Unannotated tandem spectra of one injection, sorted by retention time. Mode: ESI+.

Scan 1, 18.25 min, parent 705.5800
184.0738, 100%
185.0774, 26%
186.0780, 12%

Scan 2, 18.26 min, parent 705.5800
184.0118, 100%
185.0278, 33%
186.0448, 13%
687.5710, 16%

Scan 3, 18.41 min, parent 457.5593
121.0316, 100%
397.1580, 4%
439.3486, 4%

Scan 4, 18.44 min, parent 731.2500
184.0737, 100%
185.0773, 14%
237.0800, 21%
238.0804, 8%

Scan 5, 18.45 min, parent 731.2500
184.0830, 25%
185.0692, 4%
237.0482, 8%
238.0530, 4%
681.2548, 13%
682.1841, 100%
712.6064, 4%

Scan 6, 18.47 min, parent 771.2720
162.9560, 90%
184.0737, 100%
185.0769, 5%
516.2711, 3%
549.4877, 11%
550.4852, 5%
711.4320, 29%
712.4396, 16%

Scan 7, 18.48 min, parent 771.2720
184.0429, 4%
587.4800, 4%
711.4844, 100%
712.4644, 49%

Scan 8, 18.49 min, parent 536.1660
147.0660, 14%
149.0452, 44%
167.0558, 4%
221.0849, 13%
223.0642, 10%
239.0958, 4%
281.0519, 100%
299.0623, 59%
326.9666, 12%
341.0187, 15%
344.9771, 14%
359.0295, 10%
415.0378, 47%

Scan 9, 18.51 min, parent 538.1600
147.0660, 23%
149.0453, 77%
151.0419, 21%
221.0848, 16%
281.0519, 94%
282.0522, 46%
283.0492, 100%
299.0622, 56%
300.0630, 27%
301.0600, 66%
328.9643, 18%
343.0164, 21%
346.9752, 25%
417.0357, 86%

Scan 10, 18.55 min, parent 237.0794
104.1216, 21%
105.0548, 5%
135.1696, 8%
138.0924, 13%
152.1284, 13%
163.1763, 6%
167.2054, 7%
171.2240, 6%
179.1067, 15%
180.8129, 7%
195.1635, 6%
209.2444, 13%
219.1898, 100%
220.1772, 13%

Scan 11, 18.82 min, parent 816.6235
478.4612, 11%
502.3195, 50%
552.3495, 11%
631.6787, 17%
675.0027, 6%
675.6830, 25%
704.6902, 7%
757.5518, 22%
758.6208, 100%
780.6875, 21%
781.6092, 8%
797.7902, 7%
798.6460, 15%
799.6224, 60%

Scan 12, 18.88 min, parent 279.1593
149.0236, 100%
279.1570, 9%

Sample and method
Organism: Homo sapiens
MS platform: LTQ Velos ETD
Clinical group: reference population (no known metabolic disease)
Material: cerebrospinal fluid
Method: lipidomics LC-MS/MS positive mode
Dataset: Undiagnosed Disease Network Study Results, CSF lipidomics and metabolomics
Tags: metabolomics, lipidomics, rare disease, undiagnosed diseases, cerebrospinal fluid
